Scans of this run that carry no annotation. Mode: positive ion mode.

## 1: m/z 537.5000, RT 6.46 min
| m/z | rel. int. |
|---|---|
| 67.0600 | 15 |
| 69.0765 | 9 |
| 71.0907 | 13 |
| 81.0739 | 41 |
| 82.0766 | 5 |
| 83.0903 | 31 |
| 85.1052 | 29 |
| 86.1093 | 6 |
| 93.0776 | 8 |
| 95.0897 | 100 |
| 96.0912 | 15 |
| 97.1065 | 25 |
| 109.1035 | 25 |
| 110.1075 | 6 |
| 123.1248 | 39 |
| 124.1261 | 13 |
| 137.1348 | 13 |
| 141.1617 | 5 |

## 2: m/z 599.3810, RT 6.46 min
| m/z | rel. int. |
|---|---|
| 81.0736 | 10 |
| 84.0870 | 11 |
| 85.1059 | 4 |
| 95.0895 | 9 |
| 109.1057 | 4 |
| 123.1204 | 3 |
| 243.2435 | 6 |
| 299.2668 | 100 |
| 300.2665 | 11 |

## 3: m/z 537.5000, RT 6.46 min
| m/z | rel. int. |
|---|---|
| 69.0721 | 14 |
| 71.0878 | 16 |
| 77.0406 | 8 |
| 81.0722 | 43 |
| 83.0903 | 17 |
| 85.1071 | 21 |
| 95.0893 | 100 |
| 96.0913 | 8 |
| 97.1054 | 18 |
| 109.1018 | 37 |
| 123.1219 | 14 |
| 135.1231 | 5 |
| 147.0833 | 8 |
| 255.1796 | 5 |
| 279.1442 | 8 |
| 454.0142 | 9 |
| 461.3391 | 9 |
| 518.2723 | 8 |

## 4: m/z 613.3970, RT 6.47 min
| m/z | rel. int. |
|---|---|
| 84.0844 | 67 |
| 85.0913 | 3 |
| 85.1016 | 3 |
| 95.0891 | 5 |
| 103.0439 | 6 |
| 111.0948 | 6 |
| 129.1076 | 12 |
| 186.1176 | 7 |
| 313.2833 | 100 |
| 314.2835 | 14 |

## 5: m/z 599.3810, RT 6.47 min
| m/z | rel. int. |
|---|---|
| 81.0717 | 4 |
| 83.0903 | 4 |
| 84.0858 | 9 |
| 85.1065 | 4 |
| 95.0889 | 11 |
| 96.0941 | 4 |
| 111.1196 | 3 |
| 129.1050 | 5 |
| 243.2331 | 4 |
| 299.2679 | 100 |
| 300.2717 | 19 |
| 301.1210 | 5 |

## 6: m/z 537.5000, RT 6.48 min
| m/z | rel. int. |
|---|---|
| 67.0583 | 17 |
| 69.0746 | 15 |
| 70.0764 | 13 |
| 71.0902 | 22 |
| 79.0602 | 14 |
| 81.0741 | 76 |
| 83.0863 | 21 |
| 85.1037 | 43 |
| 86.1092 | 11 |
| 95.0887 | 100 |
| 97.1066 | 31 |
| 109.1056 | 57 |
| 110.1065 | 14 |
| 123.1213 | 33 |
| 135.1140 | 13 |
| 137.1350 | 21 |
| 151.1561 | 12 |
| 437.3390 | 22 |

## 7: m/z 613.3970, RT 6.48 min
| m/z | rel. int. |
|---|---|
| 84.0845 | 70 |
| 85.0877 | 3 |
| 95.0911 | 5 |
| 97.1061 | 4 |
| 103.0384 | 4 |
| 109.1033 | 4 |
| 111.0960 | 6 |
| 123.1216 | 4 |
| 129.1079 | 14 |
| 186.1198 | 6 |
| 313.2815 | 100 |
| 314.2849 | 14 |

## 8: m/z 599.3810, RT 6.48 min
| m/z | rel. int. |
|---|---|
| 69.0728 | 4 |
| 81.0735 | 14 |
| 83.0905 | 4 |
| 84.0846 | 9 |
| 84.0959 | 11 |
| 95.0902 | 9 |
| 97.1052 | 5 |
| 109.1065 | 7 |
| 123.1241 | 6 |
| 243.2383 | 5 |
| 299.2671 | 100 |
| 300.2692 | 20 |
| 301.1206 | 6 |
| 301.2729 | 3 |

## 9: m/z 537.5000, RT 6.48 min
| m/z | rel. int. |
|---|---|
| 67.0560 | 6 |
| 69.0748 | 11 |
| 71.0871 | 19 |
| 79.0565 | 4 |
| 81.0736 | 32 |
| 83.0901 | 5 |
| 85.1037 | 17 |
| 95.0897 | 100 |
| 97.1023 | 23 |
| 109.1064 | 37 |
| 145.1159 | 6 |
| 243.1562 | 3 |
| 260.1317 | 8 |
| 362.2284 | 6 |
| 379.7324 | 3 |
| 425.2432 | 5 |
| 454.0262 | 4 |
| 537.4990 | 4 |

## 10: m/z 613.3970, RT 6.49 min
| m/z | rel. int. |
|---|---|
| 84.0847 | 56 |
| 103.0468 | 5 |
| 111.0969 | 8 |
| 129.1074 | 16 |
| 186.1183 | 9 |
| 313.2828 | 100 |
| 314.2864 | 16 |

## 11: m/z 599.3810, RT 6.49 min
| m/z | rel. int. |
|---|---|
| 81.0751 | 13 |
| 83.0901 | 4 |
| 84.0856 | 10 |
| 95.0909 | 12 |
| 109.1054 | 6 |
| 129.1107 | 4 |
| 151.1484 | 3 |
| 299.2669 | 100 |
| 300.2699 | 25 |

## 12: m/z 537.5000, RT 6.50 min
| m/z | rel. int. |
|---|---|
| 65.0412 | 4 |
| 67.0567 | 15 |
| 71.0903 | 11 |
| 79.0575 | 5 |
| 81.0734 | 33 |
| 83.0893 | 21 |
| 85.0683 | 5 |
| 85.1049 | 23 |
| 95.0901 | 100 |
| 97.1024 | 14 |
| 109.1069 | 33 |
| 111.1257 | 11 |
| 121.1112 | 7 |
| 123.1235 | 14 |
| 137.1389 | 6 |
| 225.2200 | 6 |
| 380.2433 | 4 |
| 437.2660 | 6 |

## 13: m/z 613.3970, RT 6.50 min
| m/z | rel. int. |
|---|---|
| 84.0841 | 75 |
| 85.0885 | 5 |
| 103.0413 | 6 |
| 111.0933 | 8 |
| 129.1077 | 18 |
| 186.1201 | 8 |
| 284.0745 | 4 |
| 313.2830 | 100 |
| 314.2875 | 15 |

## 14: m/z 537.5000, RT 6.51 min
| m/z | rel. int. |
|---|---|
| 67.0591 | 8 |
| 71.0888 | 8 |
| 81.0746 | 28 |
| 82.0712 | 6 |
| 83.0903 | 18 |
| 85.1066 | 32 |
| 93.0724 | 6 |
| 95.0900 | 100 |
| 109.1059 | 15 |
| 110.1112 | 11 |
| 113.1379 | 14 |
| 123.1149 | 13 |
| 123.1274 | 9 |
| 165.1689 | 7 |
| 231.1276 | 6 |
| 285.1671 | 6 |
| 365.2666 | 6 |
| 474.4730 | 7 |

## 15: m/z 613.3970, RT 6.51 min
| m/z | rel. int. |
|---|---|
| 84.0848 | 56 |
| 95.0856 | 3 |
| 103.0437 | 10 |
| 109.1037 | 4 |
| 111.0965 | 8 |
| 129.1058 | 12 |
| 186.1195 | 11 |
| 257.2401 | 5 |
| 266.0771 | 3 |
| 313.2822 | 100 |
| 314.2865 | 17 |

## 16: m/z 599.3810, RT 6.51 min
| m/z | rel. int. |
|---|---|
| 81.0738 | 10 |
| 84.0883 | 7 |
| 95.0891 | 11 |
| 109.1048 | 11 |
| 111.1200 | 4 |
| 129.1068 | 5 |
| 137.1418 | 3 |
| 299.2672 | 100 |
| 300.2701 | 18 |
| 503.3137 | 3 |

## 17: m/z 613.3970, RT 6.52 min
| m/z | rel. int. |
|---|---|
| 84.0849 | 67 |
| 101.1112 | 5 |
| 103.0410 | 4 |
| 109.1104 | 3 |
| 111.0945 | 5 |
| 129.1090 | 23 |
| 186.1164 | 9 |
| 235.0426 | 4 |
| 266.0923 | 4 |
| 313.2812 | 100 |
| 314.2810 | 24 |

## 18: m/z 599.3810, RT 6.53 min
| m/z | rel. int. |
|---|---|
| 81.0752 | 8 |
| 83.0934 | 3 |
| 84.0850 | 10 |
| 95.0895 | 18 |
| 97.1062 | 4 |
| 109.1075 | 8 |
| 115.0919 | 5 |
| 117.0767 | 4 |
| 124.1198 | 4 |
| 129.1029 | 3 |
| 137.1352 | 3 |
| 243.2350 | 6 |
| 299.2650 | 100 |
| 300.2708 | 21 |
| 301.2707 | 4 |

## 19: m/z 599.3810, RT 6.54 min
| m/z | rel. int. |
|---|---|
| 81.0758 | 6 |
| 84.0774 | 7 |
| 84.0871 | 10 |
| 85.1035 | 4 |
| 95.0893 | 23 |
| 97.1034 | 3 |
| 103.0410 | 4 |
| 103.0807 | 5 |
| 109.1036 | 12 |
| 123.1199 | 10 |
| 151.1515 | 9 |
| 183.0495 | 6 |
| 186.1142 | 7 |
| 192.1825 | 5 |
| 279.1830 | 4 |
| 299.2651 | 100 |
| 300.2689 | 22 |
| 422.1481 | 5 |

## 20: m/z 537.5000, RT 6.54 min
| m/z | rel. int. |
|---|---|
| 67.0584 | 7 |
| 69.0730 | 18 |
| 71.0904 | 7 |
| 79.0590 | 16 |
| 81.0740 | 30 |
| 83.0890 | 16 |
| 85.1042 | 17 |
| 95.0894 | 100 |
| 97.1038 | 7 |
| 105.0998 | 7 |
| 109.1045 | 30 |
| 111.1179 | 7 |
| 121.0663 | 8 |
| 123.1231 | 13 |
| 255.0893 | 6 |
| 283.0614 | 7 |
| 403.9829 | 6 |
| 405.1225 | 6 |

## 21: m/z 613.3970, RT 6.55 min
| m/z | rel. int. |
|---|---|
| 84.0845 | 87 |
| 85.0874 | 3 |
| 85.1044 | 5 |
| 95.0910 | 4 |
| 103.0449 | 11 |
| 109.1089 | 5 |
| 111.0956 | 11 |
| 129.1065 | 19 |
| 130.1099 | 4 |
| 137.0004 | 4 |
| 155.0165 | 3 |
| 186.1181 | 10 |
| 187.2356 | 5 |
| 193.1767 | 4 |
| 313.2829 | 100 |
| 314.2676 | 5 |
| 314.2874 | 12 |
| 613.3892 | 5 |

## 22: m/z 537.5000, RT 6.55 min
| m/z | rel. int. |
|---|---|
| 67.0597 | 12 |
| 69.0726 | 6 |
| 70.0747 | 7 |
| 71.0892 | 12 |
| 79.0598 | 11 |
| 81.0723 | 87 |
| 83.0931 | 17 |
| 85.0682 | 9 |
| 95.0895 | 100 |
| 97.1062 | 15 |
| 109.1074 | 40 |
| 111.1226 | 11 |
| 125.0603 | 9 |
| 148.0203 | 11 |
| 295.1842 | 19 |
| 382.2018 | 7 |
| 452.2473 | 7 |
| 494.2802 | 16 |

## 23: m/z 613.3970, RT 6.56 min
| m/z | rel. int. |
|---|---|
| 84.0859 | 73 |
| 85.0841 | 7 |
| 85.0927 | 3 |
| 95.0922 | 5 |
| 103.0419 | 4 |
| 111.0927 | 7 |
| 129.1077 | 14 |
| 130.0906 | 4 |
| 155.0091 | 3 |
| 185.1439 | 5 |
| 186.1230 | 7 |
| 204.1336 | 5 |
| 283.1026 | 3 |
| 313.2833 | 100 |
| 314.2869 | 23 |
| 613.3943 | 6 |

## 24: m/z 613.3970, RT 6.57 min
| m/z | rel. int. |
|---|---|
| 84.0853 | 64 |
| 85.0869 | 6 |
| 101.1125 | 5 |
| 111.0951 | 7 |
| 129.1078 | 16 |
| 155.0092 | 6 |
| 187.1163 | 4 |
| 239.2391 | 3 |
| 313.2835 | 100 |
| 314.2822 | 26 |
| 518.7540 | 8 |

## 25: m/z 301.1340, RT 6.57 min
| m/z | rel. int. |
|---|---|
| 84.0840 | 100 |
| 85.0883 | 5 |
| 98.9904 | 11 |
| 125.0519 | 6 |
| 130.0945 | 8 |
| 182.9167 | 12 |
| 210.0104 | 4 |
| 285.1513 | 4 |

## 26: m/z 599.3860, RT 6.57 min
| m/z | rel. int. |
|---|---|
| 69.0740 | 6 |
| 79.0564 | 5 |
| 81.0738 | 12 |
| 83.0883 | 4 |
| 84.0836 | 8 |
| 95.0911 | 19 |
| 109.1063 | 13 |
| 123.1131 | 4 |
| 129.1082 | 7 |
| 137.1408 | 4 |
| 211.0878 | 8 |
| 299.2659 | 100 |
| 300.2711 | 30 |
| 301.2688 | 4 |

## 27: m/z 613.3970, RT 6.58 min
| m/z | rel. int. |
|---|---|
| 81.0748 | 3 |
| 84.0844 | 77 |
| 85.0884 | 3 |
| 95.0901 | 4 |
| 109.1073 | 3 |
| 111.0944 | 3 |
| 129.1049 | 18 |
| 186.1159 | 11 |
| 203.1606 | 3 |
| 266.0925 | 5 |
| 283.1172 | 3 |
| 313.2841 | 100 |
| 314.2851 | 30 |
| 595.4056 | 5 |

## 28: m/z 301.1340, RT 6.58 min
| m/z | rel. int. |
|---|---|
| 82.0708 | 6 |
| 84.0847 | 100 |
| 85.0890 | 10 |
| 91.0658 | 3 |
| 92.0621 | 3 |
| 98.9907 | 13 |
| 118.0965 | 4 |
| 129.0754 | 3 |
| 131.0850 | 4 |
| 148.9269 | 3 |
| 202.8643 | 4 |
| 203.8826 | 6 |
| 218.9548 | 4 |
| 219.1275 | 8 |
| 256.2708 | 6 |
| 261.1629 | 16 |
| 283.0513 | 7 |

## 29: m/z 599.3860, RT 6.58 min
| m/z | rel. int. |
|---|---|
| 81.0714 | 6 |
| 83.0867 | 4 |
| 84.0841 | 10 |
| 85.0712 | 4 |
| 95.0877 | 6 |
| 97.1043 | 6 |
| 109.1080 | 10 |
| 111.1217 | 6 |
| 123.1256 | 4 |
| 137.1348 | 6 |
| 165.9772 | 4 |
| 243.2405 | 5 |
| 284.1116 | 5 |
| 299.2655 | 100 |
| 300.2709 | 22 |
| 301.1264 | 4 |
| 307.1691 | 5 |
| 394.0363 | 4 |

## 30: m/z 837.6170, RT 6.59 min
| m/z | rel. int. |
|---|---|
| 81.0739 | 3 |
| 84.0852 | 6 |
| 95.0904 | 11 |
| 109.1047 | 8 |
| 239.2440 | 4 |
| 301.1234 | 4 |
| 537.5014 | 100 |
| 538.5043 | 28 |
| 539.5103 | 4 |

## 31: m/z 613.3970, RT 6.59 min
| m/z | rel. int. |
|---|---|
| 81.0744 | 4 |
| 84.0848 | 67 |
| 86.0998 | 3 |
| 94.0690 | 4 |
| 95.0890 | 10 |
| 97.1068 | 3 |
| 111.0990 | 7 |
| 129.1066 | 14 |
| 186.1151 | 8 |
| 227.1983 | 3 |
| 266.0885 | 3 |
| 301.1183 | 3 |
| 313.2798 | 100 |
| 314.2871 | 20 |
| 315.2953 | 5 |
| 473.3221 | 4 |

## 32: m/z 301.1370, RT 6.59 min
| m/z | rel. int. |
|---|---|
| 67.0596 | 4 |
| 77.0420 | 4 |
| 78.0364 | 8 |
| 84.0848 | 100 |
| 85.0943 | 3 |
| 91.0611 | 13 |
| 93.0719 | 4 |
| 98.9881 | 35 |
| 122.9540 | 5 |
| 145.1096 | 4 |
| 146.0645 | 3 |
| 179.0071 | 9 |
| 187.0758 | 3 |
| 208.0412 | 3 |
| 217.9420 | 8 |
| 228.0488 | 3 |
| 249.9956 | 8 |
| 256.2627 | 3 |

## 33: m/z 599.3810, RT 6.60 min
| m/z | rel. int. |
|---|---|
| 81.0716 | 8 |
| 83.0922 | 9 |
| 84.0836 | 40 |
| 97.1081 | 12 |
| 109.1031 | 7 |
| 110.0910 | 5 |
| 129.1041 | 8 |
| 133.1056 | 5 |
| 195.1158 | 21 |
| 243.2479 | 9 |
| 270.2803 | 6 |
| 299.2679 | 100 |
| 299.3194 | 8 |
| 300.2743 | 23 |
| 458.4290 | 6 |
| 483.3062 | 8 |
| 503.3239 | 11 |
| 516.0815 | 6 |

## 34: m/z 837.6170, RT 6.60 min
| m/z | rel. int. |
|---|---|
| 81.0723 | 5 |
| 95.0902 | 10 |
| 109.1053 | 5 |
| 123.1210 | 5 |
| 301.1282 | 4 |
| 537.5013 | 100 |
| 538.5057 | 28 |
| 539.5165 | 4 |

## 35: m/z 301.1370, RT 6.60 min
| m/z | rel. int. |
|---|---|
| 84.0845 | 100 |
| 85.0869 | 10 |
| 98.9893 | 13 |
| 111.0951 | 3 |
| 214.1380 | 5 |
| 250.9838 | 7 |
| 282.0482 | 3 |

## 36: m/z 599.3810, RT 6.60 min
| m/z | rel. int. |
|---|---|
| 67.0613 | 10 |
| 69.0701 | 5 |
| 81.0776 | 8 |
| 83.0883 | 5 |
| 84.0845 | 16 |
| 95.0939 | 8 |
| 101.0607 | 3 |
| 109.1088 | 6 |
| 123.1159 | 3 |
| 166.1757 | 4 |
| 186.1146 | 4 |
| 243.2412 | 9 |
| 284.0964 | 5 |
| 299.2693 | 100 |
| 300.2653 | 25 |
| 364.0934 | 7 |
| 403.6909 | 4 |
| 418.1556 | 7 |

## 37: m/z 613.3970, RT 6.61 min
| m/z | rel. int. |
|---|---|
| 83.0872 | 4 |
| 84.0504 | 5 |
| 84.0852 | 60 |
| 86.0985 | 33 |
| 98.9887 | 7 |
| 102.0586 | 16 |
| 103.0433 | 4 |
| 121.1077 | 5 |
| 123.1223 | 7 |
| 129.1043 | 15 |
| 186.1186 | 21 |
| 199.1875 | 5 |
| 203.1424 | 4 |
| 240.2332 | 7 |
| 301.1255 | 7 |
| 313.2832 | 100 |
| 314.2913 | 16 |
| 456.1308 | 9 |

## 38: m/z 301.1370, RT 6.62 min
| m/z | rel. int. |
|---|---|
| 65.0442 | 3 |
| 70.0684 | 3 |
| 83.0914 | 4 |
| 84.0852 | 100 |
| 85.0910 | 11 |
| 91.0575 | 3 |
| 98.9892 | 18 |
| 129.1067 | 4 |
| 135.0219 | 3 |
| 200.9310 | 3 |
| 227.0405 | 3 |
| 250.9914 | 3 |
| 282.0421 | 3 |

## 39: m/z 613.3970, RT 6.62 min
| m/z | rel. int. |
|---|---|
| 67.0591 | 4 |
| 79.0541 | 4 |
| 84.0856 | 58 |
| 86.0993 | 13 |
| 95.0930 | 9 |
| 101.1109 | 9 |
| 102.0598 | 8 |
| 111.0944 | 9 |
| 129.1082 | 16 |
| 138.0714 | 4 |
| 139.1542 | 3 |
| 186.1104 | 3 |
| 258.2437 | 4 |
| 313.2840 | 100 |
| 314.2885 | 12 |
| 536.7550 | 3 |

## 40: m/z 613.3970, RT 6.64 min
| m/z | rel. int. |
|---|---|
| 69.0757 | 8 |
| 71.0922 | 6 |
| 84.0483 | 6 |
| 84.0856 | 60 |
| 86.1022 | 17 |
| 95.0904 | 25 |
| 128.0656 | 6 |
| 129.1081 | 10 |
| 130.0923 | 11 |
| 135.0800 | 5 |
| 144.1047 | 5 |
| 186.1185 | 17 |
| 245.1949 | 15 |
| 313.2834 | 100 |
| 314.2905 | 25 |
| 346.1753 | 8 |
| 360.2653 | 6 |
| 428.7950 | 5 |

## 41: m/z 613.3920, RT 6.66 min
| m/z | rel. int. |
|---|---|
| 84.0845 | 62 |
| 85.0963 | 7 |
| 86.0963 | 10 |
| 102.0597 | 16 |
| 103.0403 | 10 |
| 104.0458 | 5 |
| 129.1064 | 31 |
| 130.0598 | 7 |
| 186.1138 | 11 |
| 187.1155 | 8 |
| 240.2108 | 5 |
| 245.2029 | 5 |
| 313.2838 | 100 |
| 314.2849 | 11 |
| 315.2968 | 6 |
| 382.1060 | 5 |
| 394.7260 | 6 |
| 492.7897 | 5 |

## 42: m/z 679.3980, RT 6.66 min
| m/z | rel. int. |
|---|---|
| 81.0737 | 11 |
| 131.0901 | 9 |
| 148.1279 | 10 |
| 172.1299 | 9 |
| 185.1383 | 21 |
| 203.0615 | 28 |
| 403.2376 | 14 |
| 457.3560 | 9 |
| 471.2812 | 9 |
| 485.3117 | 29 |
| 493.0868 | 10 |
| 499.3264 | 29 |
| 501.3372 | 16 |
| 603.3923 | 13 |
| 635.4045 | 12 |
| 638.4172 | 8 |
| 642.0392 | 8 |
| 679.4033 | 100 |

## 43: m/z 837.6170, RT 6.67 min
| m/z | rel. int. |
|---|---|
| 81.0762 | 8 |
| 84.0858 | 7 |
| 95.0891 | 10 |
| 109.1076 | 9 |
| 123.1212 | 5 |
| 130.0896 | 3 |
| 137.1375 | 5 |
| 186.1140 | 5 |
| 226.1248 | 4 |
| 301.1250 | 8 |
| 537.5034 | 100 |
| 538.5065 | 40 |

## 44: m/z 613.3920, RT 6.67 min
| m/z | rel. int. |
|---|---|
| 84.0460 | 11 |
| 84.0843 | 65 |
| 86.0994 | 24 |
| 97.1037 | 6 |
| 102.0607 | 27 |
| 103.0671 | 5 |
| 111.0961 | 6 |
| 129.1107 | 13 |
| 141.1322 | 5 |
| 186.1119 | 7 |
| 199.1845 | 6 |
| 205.1679 | 10 |
| 240.2455 | 7 |
| 266.0936 | 13 |
| 313.2878 | 100 |
| 315.3033 | 5 |
| 370.2733 | 5 |
| 424.2222 | 13 |

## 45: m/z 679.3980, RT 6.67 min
| m/z | rel. int. |
|---|---|
| 128.0586 | 16 |
| 137.0998 | 43 |
| 143.0899 | 14 |
| 155.0952 | 23 |
| 201.0413 | 15 |
| 203.0580 | 100 |
| 402.3180 | 19 |
| 423.3174 | 19 |
| 441.3235 | 17 |
| 455.3427 | 28 |
| 485.3221 | 33 |
| 499.3433 | 26 |
| 501.3526 | 62 |
| 501.3767 | 26 |
| 603.3768 | 28 |
| 635.3895 | 23 |
| 647.3658 | 36 |
| 679.4027 | 98 |

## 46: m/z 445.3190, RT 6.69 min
| m/z | rel. int. |
|---|---|
| 91.0566 | 58 |
| 93.0741 | 69 |
| 95.0891 | 42 |
| 105.0752 | 94 |
| 107.0890 | 46 |
| 119.0894 | 75 |
| 129.0701 | 44 |
| 133.1082 | 40 |
| 143.0922 | 65 |
| 145.1041 | 100 |
| 159.1195 | 63 |
| 169.1080 | 43 |
| 171.1167 | 41 |
| 183.1211 | 42 |
| 195.1220 | 46 |
| 197.1411 | 70 |
| 207.1240 | 57 |
| 225.1786 | 40 |

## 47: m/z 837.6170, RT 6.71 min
| m/z | rel. int. |
|---|---|
| 81.0759 | 10 |
| 83.0889 | 4 |
| 84.0816 | 4 |
| 95.0899 | 6 |
| 97.1047 | 6 |
| 109.1048 | 11 |
| 123.1221 | 4 |
| 125.1352 | 4 |
| 537.4987 | 100 |
| 538.5048 | 20 |
| 539.4988 | 3 |

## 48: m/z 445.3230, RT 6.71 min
| m/z | rel. int. |
|---|---|
| 91.0602 | 50 |
| 93.0758 | 39 |
| 95.0838 | 71 |
| 105.0731 | 100 |
| 106.0744 | 25 |
| 107.0873 | 35 |
| 119.0897 | 48 |
| 131.0911 | 37 |
| 132.0937 | 36 |
| 133.1067 | 56 |
| 145.1043 | 41 |
| 157.1074 | 26 |
| 171.1223 | 44 |
| 181.1084 | 27 |
| 197.1390 | 50 |
| 207.1232 | 25 |
| 223.1581 | 27 |
| 237.1706 | 27 |

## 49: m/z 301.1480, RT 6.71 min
| m/z | rel. int. |
|---|---|
| 70.0665 | 7 |
| 73.0427 | 5 |
| 81.0720 | 5 |
| 83.0929 | 5 |
| 84.0859 | 100 |
| 85.0878 | 15 |
| 85.0998 | 5 |
| 98.9916 | 11 |
| 109.1030 | 6 |
| 138.9501 | 5 |
| 143.0972 | 13 |
| 165.0248 | 5 |
| 183.1142 | 5 |
| 210.8742 | 5 |

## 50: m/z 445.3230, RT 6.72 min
| m/z | rel. int. |
|---|---|
| 79.0600 | 51 |
| 91.0570 | 68 |
| 93.0755 | 92 |
| 95.0897 | 66 |
| 105.0744 | 82 |
| 107.0887 | 81 |
| 119.0905 | 96 |
| 121.1017 | 39 |
| 131.0874 | 100 |
| 143.0917 | 57 |
| 145.1059 | 40 |
| 147.1211 | 43 |
| 155.0894 | 39 |
| 157.1040 | 48 |
| 159.1189 | 47 |
| 181.1051 | 45 |
| 185.1352 | 59 |
| 233.1460 | 44 |

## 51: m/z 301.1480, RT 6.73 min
| m/z | rel. int. |
|---|---|
| 84.0852 | 100 |
| 85.0902 | 33 |
| 91.0531 | 8 |
| 98.9901 | 5 |
| 100.9939 | 5 |
| 106.0683 | 12 |
| 107.0489 | 5 |
| 116.0547 | 5 |
| 133.1058 | 7 |
| 173.1398 | 5 |
| 181.1102 | 5 |
| 186.1117 | 5 |
| 194.9210 | 6 |
| 203.8712 | 5 |
| 218.8869 | 5 |
| 221.8828 | 8 |
| 244.1308 | 6 |
| 256.2749 | 4 |

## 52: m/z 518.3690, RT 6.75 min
| m/z | rel. int. |
|---|---|
| 72.0823 | 6 |
| 84.0463 | 6 |
| 85.0481 | 9 |
| 86.1016 | 25 |
| 137.0732 | 36 |
| 154.1654 | 4 |
| 169.1082 | 6 |
| 183.1169 | 5 |
| 199.1853 | 14 |
| 201.1354 | 12 |
| 215.1228 | 5 |
| 223.1767 | 7 |
| 227.1806 | 6 |
| 241.1803 | 5 |
| 267.2460 | 6 |
| 324.2226 | 5 |
| 457.8152 | 9 |
| 518.3717 | 100 |

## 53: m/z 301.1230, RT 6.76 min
| m/z | rel. int. |
|---|---|
| 58.0429 | 4 |
| 68.0618 | 4 |
| 84.0838 | 100 |
| 85.0832 | 13 |
| 85.0904 | 5 |
| 86.0771 | 5 |
| 98.9909 | 9 |
| 103.0484 | 4 |
| 123.0900 | 8 |
| 125.0422 | 6 |
| 129.1043 | 4 |
| 130.0898 | 4 |
| 137.0373 | 5 |
| 158.1294 | 6 |
| 183.0157 | 8 |
| 191.0831 | 20 |
| 209.1043 | 15 |
| 244.2825 | 4 |

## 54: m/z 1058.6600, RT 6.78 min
| m/z | rel. int. |
|---|---|
| 391.2761 | 1 |
| 463.2664 | 1 |
| 481.2823 | 1 |
| 594.3594 | 3 |
| 595.3645 | 1 |
| 671.4550 | 1 |
| 707.4435 | 5 |
| 708.4586 | 2 |
| 742.4835 | 2 |
| 814.4688 | 5 |
| 815.4805 | 2 |
| 816.4841 | 1 |
| 832.4841 | 1 |
| 945.5693 | 4 |
| 947.5748 | 2 |
| 986.6832 | 2 |
| 988.6705 | 1 |
| 1058.6613 | 100 |

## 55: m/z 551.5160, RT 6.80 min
| m/z | rel. int. |
|---|---|
| 69.0715 | 14 |
| 81.0739 | 20 |
| 82.0768 | 10 |
| 84.0858 | 10 |
| 85.1041 | 20 |
| 95.0874 | 100 |
| 105.0743 | 8 |
| 109.1039 | 13 |
| 117.0754 | 11 |
| 119.0906 | 8 |
| 123.1236 | 12 |
| 147.1225 | 9 |
| 155.0700 | 8 |
| 186.0884 | 8 |
| 187.1173 | 11 |
| 287.1521 | 14 |
| 307.0579 | 8 |
| 485.1686 | 10 |

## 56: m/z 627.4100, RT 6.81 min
| m/z | rel. int. |
|---|---|
| 83.0945 | 5 |
| 84.0839 | 88 |
| 93.0711 | 7 |
| 95.0869 | 24 |
| 97.1002 | 6 |
| 111.0955 | 6 |
| 129.1062 | 21 |
| 160.1275 | 7 |
| 186.1231 | 6 |
| 208.9058 | 5 |
| 283.1216 | 5 |
| 303.0602 | 5 |
| 327.3006 | 100 |
| 328.3033 | 18 |
| 388.3330 | 7 |
| 525.2410 | 11 |
| 549.1697 | 9 |
| 571.0820 | 5 |

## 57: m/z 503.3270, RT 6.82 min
| m/z | rel. int. |
|---|---|
| 83.0599 | 5 |
| 147.0905 | 14 |
| 178.1354 | 6 |
| 183.1294 | 7 |
| 185.1738 | 8 |
| 186.0683 | 5 |
| 203.0604 | 6 |
| 227.1796 | 6 |
| 361.2083 | 5 |
| 368.1416 | 6 |
| 407.8132 | 6 |
| 441.3202 | 7 |
| 459.3366 | 100 |
| 460.3225 | 7 |
| 460.3411 | 16 |
| 461.3474 | 8 |
| 461.3676 | 6 |
| 503.3199 | 30 |

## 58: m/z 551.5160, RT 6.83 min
| m/z | rel. int. |
|---|---|
| 69.0742 | 29 |
| 81.0694 | 42 |
| 81.0786 | 22 |
| 95.0884 | 100 |
| 97.1023 | 42 |
| 109.1044 | 45 |
| 121.1025 | 28 |
| 123.1199 | 28 |
| 137.1385 | 34 |
| 152.1584 | 34 |
| 171.0708 | 20 |
| 187.0893 | 27 |
| 206.1167 | 20 |
| 215.0992 | 33 |
| 265.1269 | 22 |
| 283.1080 | 24 |
| 370.1913 | 31 |
| 533.2579 | 37 |

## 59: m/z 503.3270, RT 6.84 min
| m/z | rel. int. |
|---|---|
| 91.0562 | 5 |
| 133.1082 | 6 |
| 151.0534 | 4 |
| 155.0968 | 3 |
| 459.3332 | 100 |
| 460.3400 | 31 |
| 461.3464 | 7 |
| 503.3318 | 19 |

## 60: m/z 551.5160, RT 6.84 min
| m/z | rel. int. |
|---|---|
| 81.0738 | 87 |
| 84.0871 | 19 |
| 85.1064 | 26 |
| 86.0987 | 18 |
| 95.0913 | 100 |
| 97.1058 | 20 |
| 109.1053 | 69 |
| 109.1135 | 18 |
| 118.0800 | 13 |
| 132.1071 | 13 |
| 164.9961 | 35 |
| 199.1037 | 20 |
| 203.1558 | 14 |
| 210.1324 | 47 |
| 269.0981 | 17 |
| 372.1559 | 15 |
| 519.2767 | 13 |
| 551.5181 | 34 |

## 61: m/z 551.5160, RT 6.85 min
| m/z | rel. int. |
|---|---|
| 69.0729 | 17 |
| 81.0714 | 40 |
| 83.0893 | 15 |
| 85.1039 | 12 |
| 95.0881 | 100 |
| 96.0927 | 30 |
| 102.0577 | 10 |
| 109.1055 | 28 |
| 125.0580 | 9 |
| 171.1206 | 12 |
| 213.0530 | 16 |
| 220.0559 | 10 |
| 244.1296 | 21 |
| 261.0552 | 10 |
| 369.1432 | 12 |
| 406.3244 | 20 |
| 408.1274 | 9 |
| 418.0808 | 10 |

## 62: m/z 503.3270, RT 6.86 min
| m/z | rel. int. |
|---|---|
| 93.0402 | 4 |
| 117.0144 | 7 |
| 166.0815 | 4 |
| 387.7935 | 6 |
| 389.2496 | 4 |
| 431.3097 | 3 |
| 434.8841 | 3 |
| 443.3232 | 3 |
| 459.0440 | 11 |
| 459.3378 | 100 |
| 460.3477 | 17 |
| 461.3307 | 3 |
| 462.3439 | 3 |
| 467.1891 | 3 |
| 485.3204 | 7 |

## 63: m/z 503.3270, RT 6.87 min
| m/z | rel. int. |
|---|---|
| 239.1799 | 4 |
| 389.2705 | 4 |
| 441.3282 | 5 |
| 459.3343 | 100 |
| 460.3367 | 23 |
| 461.3452 | 12 |
| 503.3257 | 30 |

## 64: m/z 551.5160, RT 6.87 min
| m/z | rel. int. |
|---|---|
| 81.0733 | 83 |
| 86.1033 | 27 |
| 93.0761 | 27 |
| 95.0913 | 100 |
| 109.1039 | 71 |
| 120.0879 | 24 |
| 123.1168 | 51 |
| 137.1417 | 22 |
| 143.1408 | 41 |
| 177.0270 | 28 |
| 199.1894 | 18 |
| 228.9872 | 41 |
| 284.1737 | 23 |
| 285.1502 | 22 |
| 307.1049 | 33 |
| 476.2708 | 29 |
| 488.2466 | 21 |
| 526.2376 | 18 |

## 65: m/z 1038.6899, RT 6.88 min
| m/z | rel. int. |
|---|---|
| 86.1008 | 33 |
| 199.1876 | 40 |
| 201.1296 | 42 |
| 207.1794 | 17 |
| 227.1823 | 83 |
| 229.1262 | 30 |
| 245.1949 | 41 |
| 326.2440 | 34 |
| 328.1953 | 42 |
| 336.2251 | 50 |
| 342.2123 | 32 |
| 354.2372 | 100 |
| 441.2823 | 62 |
| 442.2839 | 20 |
| 449.3113 | 31 |
| 467.3220 | 56 |
| 580.4130 | 21 |
| 685.4635 | 42 |

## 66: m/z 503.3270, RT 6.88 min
| m/z | rel. int. |
|---|---|
| 86.1033 | 3 |
| 94.0755 | 3 |
| 121.0702 | 6 |
| 141.0714 | 4 |
| 144.0939 | 6 |
| 145.1070 | 7 |
| 148.0576 | 4 |
| 165.0544 | 6 |
| 169.1112 | 3 |
| 273.8377 | 3 |
| 335.2404 | 4 |
| 390.2591 | 5 |
| 429.8098 | 4 |
| 441.3268 | 11 |
| 447.3512 | 4 |
| 459.3308 | 100 |
| 460.3380 | 19 |
| 503.3243 | 15 |

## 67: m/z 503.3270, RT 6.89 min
| m/z | rel. int. |
|---|---|
| 68.0597 | 8 |
| 118.0787 | 10 |
| 119.0523 | 4 |
| 155.9138 | 3 |
| 173.0995 | 4 |
| 201.1385 | 4 |
| 230.0915 | 4 |
| 359.8533 | 6 |
| 389.2480 | 7 |
| 389.2610 | 4 |
| 389.2781 | 4 |
| 407.8024 | 3 |
| 441.3276 | 6 |
| 459.3353 | 100 |
| 460.3356 | 29 |
| 461.2925 | 3 |
| 485.4067 | 5 |
| 503.3215 | 24 |

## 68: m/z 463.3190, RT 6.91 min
| m/z | rel. int. |
|---|---|
| 77.0431 | 4 |
| 85.0920 | 4 |
| 91.0597 | 4 |
| 93.0745 | 6 |
| 95.0902 | 4 |
| 105.0744 | 11 |
| 111.0470 | 4 |
| 119.0902 | 7 |
| 127.0393 | 4 |
| 133.1060 | 3 |
| 143.0935 | 7 |
| 145.1059 | 10 |
| 155.0913 | 4 |
| 159.1199 | 4 |
| 161.1396 | 3 |
| 185.1390 | 5 |
| 199.1501 | 4 |
| 463.3140 | 100 |

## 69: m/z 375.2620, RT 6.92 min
| m/z | rel. int. |
|---|---|
| 79.0566 | 5 |
| 102.0532 | 6 |
| 118.0657 | 6 |
| 143.0918 | 5 |
| 149.0323 | 11 |
| 149.0637 | 10 |
| 155.0754 | 6 |
| 181.1364 | 6 |
| 194.1134 | 5 |
| 247.1544 | 6 |
| 279.8919 | 6 |
| 288.9202 | 5 |
| 289.1481 | 5 |
| 304.1721 | 6 |
| 318.2444 | 6 |
| 338.8544 | 8 |
| 340.8586 | 7 |
| 375.2595 | 100 |

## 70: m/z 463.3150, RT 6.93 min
| m/z | rel. int. |
|---|---|
| 91.0582 | 4 |
| 95.0902 | 5 |
| 105.0737 | 9 |
| 107.0901 | 8 |
| 111.0429 | 10 |
| 117.0745 | 5 |
| 129.0760 | 6 |
| 130.0798 | 5 |
| 131.0884 | 5 |
| 145.1028 | 11 |
| 155.0907 | 6 |
| 159.1210 | 5 |
| 169.1049 | 4 |
| 171.1234 | 7 |
| 209.1367 | 4 |
| 249.1605 | 4 |
| 377.2015 | 8 |
| 463.3156 | 100 |

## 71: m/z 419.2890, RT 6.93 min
| m/z | rel. int. |
|---|---|
| 84.0863 | 4 |
| 91.0579 | 44 |
| 95.0885 | 2 |
| 121.0159 | 2 |
| 124.0789 | 2 |
| 127.0437 | 1 |
| 155.0722 | 3 |
| 171.0596 | 3 |
| 174.0446 | 2 |
| 181.1090 | 2 |
| 184.9562 | 5 |
| 184.9906 | 2 |
| 186.9685 | 2 |
| 193.0916 | 2 |
| 197.0922 | 2 |
| 293.1479 | 7 |
| 333.1750 | 2 |
| 419.2877 | 100 |

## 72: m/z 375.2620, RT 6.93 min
| m/z | rel. int. |
|---|---|
| 60.0443 | 6 |
| 72.9403 | 5 |
| 77.0429 | 11 |
| 84.0842 | 16 |
| 111.0478 | 13 |
| 128.0417 | 12 |
| 155.0873 | 6 |
| 166.0956 | 6 |
| 177.1308 | 5 |
| 180.9995 | 5 |
| 186.9842 | 5 |
| 213.1358 | 7 |
| 223.1549 | 7 |
| 231.1150 | 11 |
| 249.1192 | 6 |
| 262.1917 | 5 |
| 356.8900 | 8 |
| 375.2593 | 100 |

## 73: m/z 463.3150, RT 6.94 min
| m/z | rel. int. |
|---|---|
| 91.0577 | 10 |
| 93.0759 | 9 |
| 105.0720 | 7 |
| 107.0898 | 10 |
| 119.0893 | 12 |
| 129.0718 | 11 |
| 133.1032 | 9 |
| 143.0886 | 11 |
| 145.1061 | 17 |
| 159.1187 | 11 |
| 167.0908 | 6 |
| 171.1208 | 6 |
| 183.1239 | 9 |
| 186.0950 | 7 |
| 213.1704 | 7 |
| 225.1638 | 7 |
| 337.1681 | 10 |
| 463.3149 | 100 |

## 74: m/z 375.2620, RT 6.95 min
| m/z | rel. int. |
|---|---|
| 84.0824 | 5 |
| 107.0526 | 4 |
| 123.0010 | 7 |
| 127.0350 | 8 |
| 172.0913 | 4 |
| 185.1078 | 8 |
| 208.9820 | 6 |
| 220.1302 | 3 |
| 227.1560 | 4 |
| 233.1475 | 7 |
| 235.1175 | 10 |
| 249.1111 | 15 |
| 250.2664 | 5 |
| 252.9590 | 8 |
| 289.1538 | 7 |
| 290.2900 | 6 |
| 304.9839 | 14 |
| 375.2624 | 100 |
